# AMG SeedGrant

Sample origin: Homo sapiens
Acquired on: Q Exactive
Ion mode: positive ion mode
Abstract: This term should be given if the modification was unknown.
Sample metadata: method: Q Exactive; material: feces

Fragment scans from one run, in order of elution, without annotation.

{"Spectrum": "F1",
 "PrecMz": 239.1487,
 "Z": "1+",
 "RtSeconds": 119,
 "ms2": [[239.149, 21], [195.123, 4], [177.112, 8], [151.097, 7], [133.086, 60], [107.071, 3], [89.060, 100]]}

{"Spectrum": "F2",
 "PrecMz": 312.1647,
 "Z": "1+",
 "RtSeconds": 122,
 "ms2": [[312.165, 100], [267.107, 28], [221.102, 37], [191.091, 4], [177.176, 1], [163.096, 1], [147.065, 5], [103.076, 2], [103.039, 13], [75.068, 1]]}

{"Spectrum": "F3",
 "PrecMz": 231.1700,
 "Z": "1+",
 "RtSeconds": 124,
 "ms2": [[231.170, 65], [185.165, 15], [132.102, 34], [129.102, 11], [86.097, 100], [84.081, 7]]}

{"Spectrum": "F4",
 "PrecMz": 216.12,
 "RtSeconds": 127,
 "ms2": [[216.122, 33], [198.114, 2], [192.948, 3], [174.112, 47], [156.102, 100], [129.102, 3], [86.097, 3]]}

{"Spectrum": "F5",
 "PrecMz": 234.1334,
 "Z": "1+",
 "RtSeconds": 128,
 "ms2": [[234.133, 100], [216.123, 84], [198.112, 46], [188.128, 9], [180.102, 5], [130.050, 13], [116.035, 8], [104.071, 43], [90.055, 46], [86.061, 14]]}

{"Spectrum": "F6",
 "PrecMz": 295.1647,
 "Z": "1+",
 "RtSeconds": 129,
 "ms2": [[295.165, 49], [277.118, 10], [272.058, 3], [231.112, 7], [195.113, 3], [182.081, 15], [166.086, 8], [120.081, 3], [101.060, 3], [86.097, 100]]}

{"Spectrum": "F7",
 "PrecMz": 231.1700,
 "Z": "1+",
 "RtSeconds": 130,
 "ms2": [[231.170, 100], [185.165, 23], [167.071, 2], [132.102, 68], [129.102, 13], [86.097, 86], [84.081, 6]]}

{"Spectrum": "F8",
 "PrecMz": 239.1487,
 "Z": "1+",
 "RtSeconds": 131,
 "ms2": [[239.149, 22], [195.123, 2], [177.112, 9], [151.097, 6], [133.086, 53], [129.102, 3], [107.071, 2], [89.060, 100]]}

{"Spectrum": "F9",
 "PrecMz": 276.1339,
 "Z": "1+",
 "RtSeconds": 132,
 "ms2": [[276.133, 13], [259.107, 100], [170.060, 10], [159.092, 54], [144.081, 22], [132.081, 14], [130.065, 10]]}

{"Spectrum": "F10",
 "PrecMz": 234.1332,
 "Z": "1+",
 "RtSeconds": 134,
 "ms2": [[234.133, 100], [216.123, 55], [198.112, 55], [180.101, 6], [138.091, 6], [116.034, 12], [109.065, 10], [104.071, 13], [99.081, 7], [90.055, 96]]}

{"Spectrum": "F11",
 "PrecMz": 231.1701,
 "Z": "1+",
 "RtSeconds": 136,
 "ms2": [[231.170, 72], [213.075, 3], [185.165, 16], [167.070, 4], [132.102, 42], [129.102, 15], [115.087, 3], [102.056, 2], [86.097, 100], [84.081, 11]]}

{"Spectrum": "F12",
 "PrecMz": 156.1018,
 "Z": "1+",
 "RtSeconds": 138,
 "ms2": [[156.102, 100], [139.075, 5], [138.091, 36], [128.107, 15], [126.091, 2], [113.964, 2], [110.097, 18], [110.060, 4], [97.065, 5], [95.086, 7]]}

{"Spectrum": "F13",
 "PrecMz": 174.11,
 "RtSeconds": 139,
 "ms2": [[174.113, 7], [157.108, 10], [156.102, 100], [139.076, 3], [138.091, 3], [126.092, 3], [115.087, 7], [114.092, 3], [112.087, 3], [95.086, 3]]}

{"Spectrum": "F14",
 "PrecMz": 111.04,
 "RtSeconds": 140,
 "ms2": [[106.016, 4], [102.085, 2], [97.010, 95], [88.024, 17], [88.005, 100], [87.005, 23], [83.050, 13], [79.019, 15]]}

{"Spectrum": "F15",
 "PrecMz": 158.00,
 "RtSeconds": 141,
 "ms2": [[125.003, 100], [111.969, 9], [106.992, 37], [102.091, 2], [97.008, 25], [84.081, 4], [78.998, 4]]}

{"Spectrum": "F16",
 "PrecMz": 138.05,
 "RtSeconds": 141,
 "ms2": [[132.959, 8], [128.951, 38], [120.045, 3], [114.971, 100], [110.061, 5], [96.961, 3], [95.050, 3], [88.969, 9], [84.081, 8], [78.950, 9]]}

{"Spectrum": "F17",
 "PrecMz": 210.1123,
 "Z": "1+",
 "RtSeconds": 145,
 "ms2": [[210.112, 100], [168.065, 13], [164.070, 2], [122.060, 6], [110.060, 1], [96.045, 11], [84.081, 1]]}

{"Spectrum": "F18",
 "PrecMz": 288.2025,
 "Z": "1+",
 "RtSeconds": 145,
 "ms2": [[288.202, 100], [271.176, 9], [229.155, 4], [228.170, 1], [175.119, 14], [173.129, 1], [129.102, 3], [112.087, 1], [86.097, 6], [84.081, 2]]}

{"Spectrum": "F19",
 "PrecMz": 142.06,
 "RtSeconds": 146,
 "ms2": [[142.061, 42], [136.953, 2], [131.974, 49], [125.060, 5], [118.963, 7], [116.966, 2], [113.964, 100], [108.959, 6], [90.948, 20]]}

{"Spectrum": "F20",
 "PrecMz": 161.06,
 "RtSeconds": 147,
 "ms2": [[148.057, 22], [139.051, 100], [137.987, 79], [128.951, 2], [126.044, 31], [117.038, 3], [114.971, 26], [113.036, 8], [104.031, 6], [78.950, 5]]}

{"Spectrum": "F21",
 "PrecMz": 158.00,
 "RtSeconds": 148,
 "ms2": [[158.002, 3], [129.979, 4], [125.003, 100], [111.969, 6], [106.992, 38], [102.092, 4], [97.008, 23], [78.998, 4]]}

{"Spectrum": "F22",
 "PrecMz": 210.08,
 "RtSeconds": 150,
 "ms2": [[210.076, 19], [168.065, 100], [164.070, 6], [122.060, 34], [96.045, 2]]}

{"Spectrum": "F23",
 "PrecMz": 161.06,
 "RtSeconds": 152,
 "ms2": [[148.057, 20], [139.051, 86], [137.987, 100], [126.044, 37], [117.039, 6], [114.971, 40], [113.964, 3], [113.036, 7], [104.031, 3], [78.950, 4]]}

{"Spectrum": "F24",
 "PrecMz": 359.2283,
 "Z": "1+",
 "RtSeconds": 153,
 "ms2": [[341.218, 100], [210.124, 29], [200.139, 36], [197.128, 28], [196.144, 29], [183.112, 39], [182.129, 34], [132.102, 77], [118.086, 55], [86.097, 57]]}

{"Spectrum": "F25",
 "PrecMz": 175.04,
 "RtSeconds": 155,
 "ms2": [[175.044, 79], [157.105, 10], [155.046, 38], [146.041, 100], [142.038, 2], [133.033, 18], [126.044, 5], [113.036, 3], [87.045, 4], [84.081, 2]]}

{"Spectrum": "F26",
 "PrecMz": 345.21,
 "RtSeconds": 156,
 "ms2": [[311.160, 8], [228.134, 59], [214.118, 33], [200.139, 100], [186.124, 51], [183.113, 10], [169.096, 5], [155.118, 8], [141.102, 7], [86.097, 25]]}

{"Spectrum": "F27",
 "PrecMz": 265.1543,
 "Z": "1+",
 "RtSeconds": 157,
 "ms2": [[265.155, 41], [219.149, 5], [166.086, 3], [147.065, 4], [120.081, 100], [118.087, 4], [103.076, 14], [103.039, 41], [87.044, 6], [86.097, 5]]}

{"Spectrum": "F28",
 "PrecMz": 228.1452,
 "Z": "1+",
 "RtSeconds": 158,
 "ms2": [[228.146, 44], [210.113, 17], [200.151, 100], [183.125, 18], [182.081, 36], [157.108, 26], [141.102, 22], [129.103, 31], [125.023, 28], [86.097, 24]]}

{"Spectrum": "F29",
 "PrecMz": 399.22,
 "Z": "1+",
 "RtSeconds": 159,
 "ms2": [[399.225, 15], [284.160, 87], [256.165, 100], [256.130, 6], [215.139, 6], [197.128, 7], [187.108, 52], [157.097, 44], [116.071, 21], [98.060, 5]]}

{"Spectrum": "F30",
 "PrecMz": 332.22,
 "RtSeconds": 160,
 "ms2": [[332.221, 7], [231.171, 4], [215.139, 17], [201.123, 77], [187.144, 27], [173.128, 100], [132.102, 4], [129.102, 4], [101.071, 4], [86.097, 7]]}

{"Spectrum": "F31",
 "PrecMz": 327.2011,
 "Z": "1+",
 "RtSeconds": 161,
 "ms2": [[327.201, 54], [283.175, 5], [239.148, 6], [221.138, 4], [177.112, 27], [133.086, 92], [107.071, 2], [89.060, 100], [87.045, 3]]}

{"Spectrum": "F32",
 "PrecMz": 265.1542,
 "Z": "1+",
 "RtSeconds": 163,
 "ms2": [[265.154, 72], [219.149, 9], [166.086, 100], [120.081, 80], [103.039, 3], [86.097, 6]]}

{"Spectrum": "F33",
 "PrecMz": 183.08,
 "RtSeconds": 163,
 "ms2": [[183.078, 100], [161.064, 30], [159.969, 14], [155.975, 2], [141.958, 10], [139.051, 7], [131.974, 16], [126.044, 2], [113.964, 34], [90.948, 2]]}

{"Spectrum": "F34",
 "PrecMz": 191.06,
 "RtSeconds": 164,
 "ms2": [[179.000, 6], [169.051, 24], [167.977, 100], [160.045, 6], [147.038, 22], [139.982, 40], [138.033, 22], [116.966, 20], [105.963, 6], [103.039, 15]]}

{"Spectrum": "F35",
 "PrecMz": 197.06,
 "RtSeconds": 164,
 "ms2": [[197.057, 63], [168.054, 100], [159.049, 9], [155.046, 8], [151.075, 4], [146.041, 27], [139.052, 5], [120.081, 8], [86.097, 4]]}

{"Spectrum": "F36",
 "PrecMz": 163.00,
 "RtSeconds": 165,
 "ms2": [[139.982, 100], [135.080, 4], [116.966, 35], [98.956, 3], [80.946, 7]]}

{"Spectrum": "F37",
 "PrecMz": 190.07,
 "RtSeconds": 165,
 "ms2": [[190.067, 100], [168.054, 12], [166.980, 6], [161.064, 91], [148.057, 7], [146.041, 4], [144.102, 7], [139.052, 27], [126.044, 8], [120.081, 10]]}

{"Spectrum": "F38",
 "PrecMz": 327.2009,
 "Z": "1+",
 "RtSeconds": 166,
 "ms2": [[327.201, 55], [283.175, 6], [239.148, 5], [221.139, 5], [177.112, 27], [133.086, 88], [89.060, 100], [87.044, 3]]}

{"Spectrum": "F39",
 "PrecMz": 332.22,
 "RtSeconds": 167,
 "ms2": [[332.219, 11], [219.133, 14], [215.139, 35], [201.123, 82], [201.087, 5], [187.144, 34], [173.128, 100], [129.102, 5], [86.097, 16], [84.045, 5]]}

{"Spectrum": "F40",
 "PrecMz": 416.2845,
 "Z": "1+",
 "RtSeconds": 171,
 "ms2": [[416.286, 68], [371.227, 100], [327.201, 5], [283.175, 5], [221.138, 4], [177.112, 24], [133.084, 47], [89.065, 6], [89.059, 35], [86.095, 5]]}

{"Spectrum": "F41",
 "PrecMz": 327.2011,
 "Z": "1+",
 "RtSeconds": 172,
 "ms2": [[327.201, 56], [283.175, 6], [239.149, 6], [221.139, 4], [208.029, 2], [177.112, 32], [133.086, 100], [107.070, 2], [89.060, 100], [86.097, 3]]}

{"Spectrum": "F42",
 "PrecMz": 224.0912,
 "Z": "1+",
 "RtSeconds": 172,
 "ms2": [[224.091, 13], [206.081, 9], [200.972, 4], [182.081, 63], [164.070, 100], [122.060, 22]]}

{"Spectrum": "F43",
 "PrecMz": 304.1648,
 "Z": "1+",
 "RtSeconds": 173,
 "ms2": [[304.165, 23], [287.139, 100], [259.143, 6], [205.097, 4], [170.060, 9], [159.092, 56], [144.081, 16], [132.081, 13], [130.065, 8], [116.071, 3]]}

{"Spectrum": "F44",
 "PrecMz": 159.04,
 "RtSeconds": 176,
 "ms2": [[159.044, 79], [153.956, 15], [146.961, 25], [135.945, 20], [131.049, 100], [128.951, 37], [125.961, 9], [114.972, 6], [103.055, 39], [90.948, 7]]}

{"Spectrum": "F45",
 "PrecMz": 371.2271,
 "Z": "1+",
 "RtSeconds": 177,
 "ms2": [[371.227, 46], [327.202, 6], [283.175, 5], [221.138, 5], [177.112, 31], [133.086, 92], [131.070, 2], [89.060, 100], [87.044, 3]]}

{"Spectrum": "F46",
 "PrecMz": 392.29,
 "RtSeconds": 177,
 "ms2": [[280.162, 2], [168.037, 12], [167.034, 25], [150.027, 48], [149.023, 100], [136.076, 2], [132.102, 4], [120.081, 3], [116.071, 2], [86.097, 4]]}

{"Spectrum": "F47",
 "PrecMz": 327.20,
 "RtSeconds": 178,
 "ms2": [[327.201, 52], [283.174, 5], [239.150, 6], [221.138, 3], [208.029, 3], [177.112, 28], [133.086, 89], [89.060, 100]]}

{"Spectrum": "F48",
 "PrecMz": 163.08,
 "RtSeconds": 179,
 "ms2": [[139.982, 100], [135.080, 46], [121.065, 2], [116.966, 30], [98.956, 3], [91.055, 3], [80.946, 7]]}

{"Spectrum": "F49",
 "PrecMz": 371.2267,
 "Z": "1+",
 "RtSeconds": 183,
 "ms2": [[371.227, 49], [327.201, 4], [283.175, 7], [239.148, 2], [221.138, 4], [177.112, 34], [133.086, 96], [89.060, 100], [87.045, 3], [86.097, 3]]}

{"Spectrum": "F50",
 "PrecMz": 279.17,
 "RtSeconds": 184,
 "ms2": [[279.170, 36], [233.165, 8], [166.086, 10], [149.023, 11], [132.102, 7], [120.081, 100], [103.039, 2], [86.097, 100]]}

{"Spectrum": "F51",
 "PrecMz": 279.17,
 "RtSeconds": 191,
 "ms2": [[279.170, 24], [233.164, 5], [166.086, 9], [149.023, 5], [132.102, 4], [120.081, 100], [86.097, 51]]}

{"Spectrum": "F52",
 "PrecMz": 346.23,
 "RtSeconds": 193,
 "ms2": [[346.233, 10], [245.186, 3], [235.107, 5], [233.149, 11], [215.139, 79], [187.144, 100], [142.123, 3], [132.102, 5], [101.071, 4], [86.097, 19]]}

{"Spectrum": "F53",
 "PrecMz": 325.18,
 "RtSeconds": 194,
 "ms2": [[325.176, 6], [307.165, 7], [289.154, 15], [182.081, 100], [164.070, 48], [152.070, 3], [136.075, 3], [126.091, 6]]}

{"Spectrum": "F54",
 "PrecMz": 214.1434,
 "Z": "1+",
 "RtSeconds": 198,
 "ms2": [[214.143, 25], [196.133, 19], [126.091, 100], [83.086, 15]]}

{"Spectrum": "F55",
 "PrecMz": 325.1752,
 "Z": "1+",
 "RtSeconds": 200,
 "ms2": [[325.176, 6], [308.149, 2], [200.091, 4], [182.081, 100], [164.070, 43], [136.075, 3], [126.091, 39], [83.086, 4]]}

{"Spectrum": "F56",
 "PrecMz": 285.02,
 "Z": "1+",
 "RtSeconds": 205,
 "ms2": [[285.020, 39], [156.011, 100], [130.017, 2], [108.045, 12], [92.050, 7]]}

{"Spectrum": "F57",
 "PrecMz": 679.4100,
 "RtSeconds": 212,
 "ms2": [[679.412, 13], [221.138, 6], [177.112, 32], [175.096, 6], [133.086, 92], [131.070, 8], [89.060, 100], [87.045, 15], [83.050, 3], [81.034, 4]]}

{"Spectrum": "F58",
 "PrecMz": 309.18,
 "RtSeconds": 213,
 "ms2": [[309.180, 49], [291.170, 100], [166.086, 18], [126.091, 59], [107.086, 8], [103.076, 4], [103.039, 5], [87.045, 4], [86.097, 5], [83.086, 8]]}

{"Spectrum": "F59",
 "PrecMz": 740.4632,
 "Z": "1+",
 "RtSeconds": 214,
 "ms2": [[740.463, 49], [723.436, 45], [283.174, 4], [221.138, 9], [177.112, 39], [175.096, 6], [133.086, 100], [131.070, 8], [89.060, 98], [87.045, 20]]}

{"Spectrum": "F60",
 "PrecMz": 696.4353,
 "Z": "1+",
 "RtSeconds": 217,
 "ms2": [[696.438, 42], [679.411, 32], [283.175, 10], [221.138, 9], [177.112, 39], [133.086, 100], [131.070, 9], [89.060, 92], [87.045, 18], [81.034, 11]]}

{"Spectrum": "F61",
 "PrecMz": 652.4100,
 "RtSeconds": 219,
 "ms2": [[652.411, 51], [635.384, 60], [221.138, 9], [177.112, 37], [133.086, 100], [89.060, 95], [87.045, 16], [83.050, 13], [81.034, 17], [79.055, 8]]}

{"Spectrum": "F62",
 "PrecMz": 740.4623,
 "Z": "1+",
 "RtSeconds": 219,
 "ms2": [[740.463, 42], [723.437, 35], [221.138, 9], [177.112, 38], [175.096, 8], [133.086, 91], [131.070, 9], [89.060, 100], [87.045, 19], [81.034, 8]]}

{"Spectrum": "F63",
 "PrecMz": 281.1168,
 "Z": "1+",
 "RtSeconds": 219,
 "ms2": [[281.117, 100], [263.106, 12], [239.106, 3], [235.113, 1], [187.075, 13], [161.060, 4], [159.080, 1], [145.065, 3], [133.065, 10], [107.049, 19]]}

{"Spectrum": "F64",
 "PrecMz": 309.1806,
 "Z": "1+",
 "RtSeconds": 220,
 "ms2": [[309.181, 37], [291.170, 100], [184.097, 16], [166.086, 31], [126.091, 74], [96.045, 2], [86.097, 3], [83.086, 9]]}

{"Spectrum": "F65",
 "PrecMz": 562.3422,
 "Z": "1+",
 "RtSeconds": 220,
 "ms2": [[562.344, 23], [545.317, 22], [221.138, 2], [219.123, 8], [177.112, 9], [175.097, 2], [133.086, 23], [131.070, 6], [89.060, 26], [87.045, 100]]}

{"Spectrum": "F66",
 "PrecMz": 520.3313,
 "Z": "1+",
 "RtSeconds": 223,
 "ms2": [[520.334, 35], [503.305, 92], [283.174, 7], [221.138, 10], [177.112, 45], [133.086, 100], [131.070, 7], [89.060, 98], [87.044, 20], [86.097, 5]]}

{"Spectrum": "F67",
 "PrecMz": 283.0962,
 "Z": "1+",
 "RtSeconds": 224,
 "ms2": [[283.096, 77], [265.085, 53], [237.091, 95], [223.075, 100], [219.081, 7], [209.096, 3], [189.055, 5], [177.112, 5], [133.086, 19], [89.060, 30]]}

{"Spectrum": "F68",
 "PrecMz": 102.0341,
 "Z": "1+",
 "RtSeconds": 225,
 "ms2": [[97.029, 5], [97.008, 2], [88.024, 89], [79.018, 100]]}

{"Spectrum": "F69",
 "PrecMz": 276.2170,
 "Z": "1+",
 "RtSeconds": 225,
 "ms2": [[276.217, 100], [232.191, 2], [164.092, 13], [146.081, 3], [129.102, 2], [120.081, 1], [118.086, 15], [86.097, 1]]}

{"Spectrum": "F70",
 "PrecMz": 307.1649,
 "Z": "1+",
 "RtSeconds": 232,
 "ms2": [[307.165, 47], [290.138, 53], [289.154, 100], [272.128, 43], [244.133, 10], [164.070, 14], [150.055, 31], [140.107, 10], [138.091, 14], [122.060, 9]]}

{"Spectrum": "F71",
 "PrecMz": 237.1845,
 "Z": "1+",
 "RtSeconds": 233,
 "ms2": [[237.184, 100], [219.174, 13], [177.164, 17], [139.112, 12], [137.132, 13], [123.117, 21], [121.101, 26], [109.101, 46], [95.086, 82], [81.070, 23]]}

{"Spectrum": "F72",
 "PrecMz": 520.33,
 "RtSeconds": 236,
 "ms2": [[520.331, 39], [503.305, 88], [460.306, 11], [221.138, 10], [193.049, 14], [177.112, 39], [133.086, 100], [103.039, 9], [89.060, 98], [87.045, 12]]}

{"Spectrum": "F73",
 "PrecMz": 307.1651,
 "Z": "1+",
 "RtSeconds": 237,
 "ms2": [[307.165, 52], [290.139, 34], [289.154, 100], [272.128, 33], [244.133, 9], [164.071, 11], [150.055, 32], [140.107, 10], [138.091, 16], [122.060, 8]]}

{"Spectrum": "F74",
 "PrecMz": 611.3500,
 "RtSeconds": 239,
 "ms2": [[611.343, 59], [593.332, 100], [469.256, 3], [468.249, 79], [344.173, 29], [343.165, 11], [329.149, 4], [301.154, 8], [83.050, 3], [81.034, 3]]}

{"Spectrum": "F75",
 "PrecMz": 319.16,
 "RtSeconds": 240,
 "ms2": [[319.164, 31], [301.154, 63], [291.170, 16], [273.159, 61], [259.144, 5], [194.081, 57], [178.086, 5], [168.101, 5], [166.086, 100], [148.076, 69]]}

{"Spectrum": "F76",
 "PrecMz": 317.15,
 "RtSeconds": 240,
 "ms2": [[317.149, 64], [299.139, 77], [289.154, 100], [271.144, 52], [257.128, 33], [255.149, 14], [243.150, 3], [229.133, 65], [152.070, 4], [86.097, 3]]}

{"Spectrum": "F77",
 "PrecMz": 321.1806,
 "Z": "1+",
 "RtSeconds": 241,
 "ms2": [[321.180, 63], [303.170, 92], [293.185, 25], [275.175, 57], [196.097, 38], [178.086, 56], [168.102, 100], [150.091, 47], [126.091, 27], [108.081, 20]]}

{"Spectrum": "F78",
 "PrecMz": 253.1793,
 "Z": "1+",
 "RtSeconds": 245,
 "ms2": [[253.179, 44], [235.169, 61], [217.159, 9], [207.174, 49], [189.163, 17], [179.106, 100], [175.148, 9], [165.091, 9], [137.096, 17], [123.117, 12]]}

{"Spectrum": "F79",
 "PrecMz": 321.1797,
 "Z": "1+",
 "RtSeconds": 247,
 "ms2": [[321.180, 67], [303.170, 94], [293.185, 25], [275.175, 59], [215.128, 28], [196.097, 42], [178.086, 54], [168.102, 100], [150.091, 45], [126.091, 31]]}

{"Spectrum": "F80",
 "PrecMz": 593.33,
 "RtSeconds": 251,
 "ms2": [[593.332, 100], [469.256, 9], [468.249, 11], [344.173, 40], [343.165, 14], [325.153, 1]]}

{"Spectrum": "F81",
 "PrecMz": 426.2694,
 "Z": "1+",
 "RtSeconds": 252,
 "ms2": [[409.242, 11], [391.232, 31], [347.206, 3], [303.180, 7], [259.154, 9], [215.128, 100], [89.060, 2]]}

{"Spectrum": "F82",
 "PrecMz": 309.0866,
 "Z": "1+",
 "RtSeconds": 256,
 "ms2": [[309.087, 100], [291.196, 1], [291.158, 2], [281.092, 22], [273.185, 1], [263.081, 22], [126.092, 1]]}

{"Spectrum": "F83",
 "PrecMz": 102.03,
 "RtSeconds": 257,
 "ms2": [[97.029, 5], [88.024, 85], [79.018, 100]]}

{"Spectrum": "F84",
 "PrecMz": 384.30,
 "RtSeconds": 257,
 "ms2": [[367.269, 100], [349.203, 5], [309.226, 5], [303.195, 6], [285.185, 4], [251.185, 7], [233.174, 16], [175.133, 43], [117.091, 92], [115.076, 4]]}

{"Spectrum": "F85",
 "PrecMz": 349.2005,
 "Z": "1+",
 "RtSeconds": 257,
 "ms2": [[349.202, 83], [331.226, 8], [331.190, 47], [313.216, 5], [303.195, 100], [303.136, 3], [285.185, 58], [273.184, 4], [257.190, 40], [239.179, 6]]}

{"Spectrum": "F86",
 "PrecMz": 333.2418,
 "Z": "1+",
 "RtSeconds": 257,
 "ms2": [[333.243, 47], [315.230, 60], [201.127, 39], [193.122, 96], [191.106, 36], [175.111, 29], [133.101, 40], [107.049, 100], [99.081, 37], [81.034, 98]]}

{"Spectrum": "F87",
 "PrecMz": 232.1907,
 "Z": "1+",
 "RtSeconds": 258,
 "ms2": [[232.190, 28], [214.180, 3], [171.138, 31], [127.112, 2], [106.087, 100], [88.076, 48]]}

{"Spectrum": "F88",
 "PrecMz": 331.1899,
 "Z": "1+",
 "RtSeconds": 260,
 "ms2": [[331.190, 100], [313.214, 3], [313.178, 7], [303.195, 12], [285.184, 94], [257.190, 9], [257.153, 3], [239.179, 7], [147.044, 3], [86.097, 3]]}

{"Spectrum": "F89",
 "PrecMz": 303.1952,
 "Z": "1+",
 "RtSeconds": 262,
 "ms2": [[303.195, 76], [285.184, 57], [257.190, 100], [245.153, 13], [239.179, 30], [227.143, 26], [199.148, 21], [159.117, 9], [117.070, 10], [81.070, 6]]}

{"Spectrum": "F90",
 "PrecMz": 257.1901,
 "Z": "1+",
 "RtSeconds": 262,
 "ms2": [[257.190, 100], [239.179, 48], [199.148, 18], [197.132, 14], [183.117, 6], [161.132, 7], [159.117, 30], [157.101, 8], [97.065, 9], [81.070, 10]]}

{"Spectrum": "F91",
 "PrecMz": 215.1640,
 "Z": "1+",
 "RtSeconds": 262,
 "ms2": [[197.153, 100], [179.143, 43], [161.132, 47], [125.096, 29], [123.117, 30], [119.086, 26], [109.101, 28], [107.086, 28], [95.086, 56], [81.070, 56]]}

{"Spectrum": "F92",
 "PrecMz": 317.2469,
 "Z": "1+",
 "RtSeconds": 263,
 "ms2": [[317.247, 100], [299.236, 13], [203.143, 54], [193.122, 41], [185.132, 8], [175.111, 8], [99.081, 21], [95.050, 11], [83.086, 8], [81.034, 14]]}

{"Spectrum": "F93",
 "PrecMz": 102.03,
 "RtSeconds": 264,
 "ms2": [[97.029, 4], [88.024, 81], [79.018, 100]]}

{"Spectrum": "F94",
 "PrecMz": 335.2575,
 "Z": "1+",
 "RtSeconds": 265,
 "ms2": [[335.258, 26], [317.247, 100], [299.236, 26], [235.169, 40], [217.159, 39], [203.143, 30], [195.138, 51], [193.122, 24], [81.070, 25], [81.034, 48]]}

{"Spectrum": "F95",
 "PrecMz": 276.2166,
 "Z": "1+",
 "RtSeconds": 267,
 "ms2": [[276.217, 93], [258.206, 9], [236.732, 4], [214.180, 70], [170.154, 15], [150.113, 29], [129.102, 4], [110.072, 5], [102.055, 4], [87.045, 100]]}

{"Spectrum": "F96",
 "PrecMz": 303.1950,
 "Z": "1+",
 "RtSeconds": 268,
 "ms2": [[303.195, 98], [285.185, 62], [267.174, 7], [257.190, 100], [245.153, 10], [239.179, 29], [227.143, 26], [199.148, 16], [159.116, 10], [117.070, 9]]}

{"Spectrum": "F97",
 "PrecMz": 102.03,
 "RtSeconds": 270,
 "ms2": [[97.029, 4], [88.024, 74], [79.018, 100]]}

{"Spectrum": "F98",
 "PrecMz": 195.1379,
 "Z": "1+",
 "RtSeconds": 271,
 "ms2": [[195.138, 100], [177.127, 47], [149.133, 19], [137.096, 49], [135.117, 19], [121.101, 44], [121.065, 13], [119.086, 15], [107.086, 18], [93.070, 15]]}

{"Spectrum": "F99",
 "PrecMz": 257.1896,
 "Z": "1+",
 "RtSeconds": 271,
 "ms2": [[257.190, 100], [239.179, 33], [199.148, 15], [197.154, 14], [161.133, 9], [159.117, 20], [141.091, 16], [125.096, 17], [95.086, 10], [81.070, 41]]}

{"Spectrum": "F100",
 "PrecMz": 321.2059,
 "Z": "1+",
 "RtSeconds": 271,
 "ms2": [[303.195, 65], [285.185, 100], [275.175, 10], [257.190, 83], [239.179, 75], [197.132, 10], [196.097, 10], [178.086, 9], [168.102, 13], [81.070, 23]]}
